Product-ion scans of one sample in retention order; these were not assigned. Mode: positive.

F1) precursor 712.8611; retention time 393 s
261.099 4
270.102 21
376.670 6
419.171 3
464.265 3
475.249 4
476.244 3
483.240 100
483.738 4
491.257 5

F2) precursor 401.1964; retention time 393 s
108.013 100
138.025 55

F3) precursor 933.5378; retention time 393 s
186.150 26
214.144 18
399.286 39
445.291 20
483.240 31
489.256 100
498.204 12
911.545 50
927.524 61
933.538 11

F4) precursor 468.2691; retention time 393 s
72.081 4
186.150 9
254.137 20
276.119 4
354.190 100

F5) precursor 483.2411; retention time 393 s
254.137 20
276.119 4
354.190 100
467.274 29

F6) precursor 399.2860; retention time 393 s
72.081 4
186.150 9
254.137 20
276.119 4
354.190 100

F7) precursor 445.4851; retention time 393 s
72.081 4
186.150 9
254.137 20
276.119 4
354.190 100

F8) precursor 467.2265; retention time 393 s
72.081 4
186.150 9
254.137 20
276.119 4
354.190 100

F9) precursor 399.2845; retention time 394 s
72.081 4
186.150 9
254.137 20
276.119 4
354.190 100

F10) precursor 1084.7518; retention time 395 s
468.277 60
484.245 19
551.218 7
798.334 7
897.113 11
933.538 32
956.526 100
982.925 6
986.453 22
1011.473 7

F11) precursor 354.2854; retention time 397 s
277.253 100

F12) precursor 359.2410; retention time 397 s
277.253 16
359.241 100

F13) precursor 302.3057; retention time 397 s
268.264 100
302.306 36

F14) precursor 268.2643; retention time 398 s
268.264 100

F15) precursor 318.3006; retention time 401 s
270.280 100

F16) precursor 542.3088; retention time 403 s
299.259 100

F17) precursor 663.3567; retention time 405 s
261.030 1
299.259 12
429.118 1
658.362 1
663.357 100

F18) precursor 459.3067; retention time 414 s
186.149 9
254.137 18
276.119 5
315.128 10
338.196 7
368.205 100

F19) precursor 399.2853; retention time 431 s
72.080 24
186.149 51
250.143 21
254.137 100
367.221 40

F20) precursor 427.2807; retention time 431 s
72.080 24
186.149 51
250.143 21
254.137 100
367.221 40

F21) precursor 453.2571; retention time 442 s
151.033 100

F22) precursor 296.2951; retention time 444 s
281.297 100

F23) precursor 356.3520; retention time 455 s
338.342 44
356.352 100

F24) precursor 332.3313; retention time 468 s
240.270 100

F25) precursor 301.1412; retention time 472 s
301.141 100

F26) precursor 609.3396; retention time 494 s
605.422 1
609.340 100

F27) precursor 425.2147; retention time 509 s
365.194 45
425.215 100

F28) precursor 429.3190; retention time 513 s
385.292 49
429.320 100

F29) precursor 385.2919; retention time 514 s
385.292 100

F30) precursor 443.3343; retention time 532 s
399.308 42
443.334 100

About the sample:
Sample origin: Bacillus
MS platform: Waters Vion IMS QTof
Study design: Fermentation broths of 20 Bacillus strains were tested for antibacterial activity against a highly lethal Vibrio strain. Strains fall into two phylogenetic groups (B1 and B2), with B2 showing stronger inhibition. Metabolomics with PCA and OPLS-DA was used to find biomarkers of the active group.
Sample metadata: extract: ethyl acetate; strain: Bacillus phylogenetic group B1; material: fermentation broth supernatant; chromatography: Reversed phase; ACQUITY UPLC BEH C18 (50 x 2.1mm,1.7um)
Dataset: Metabolomics and Molecular Networking-Guided Screening of Bacillus-Derived Bioactive Compounds Against a Highly Lethal Vibrio Species
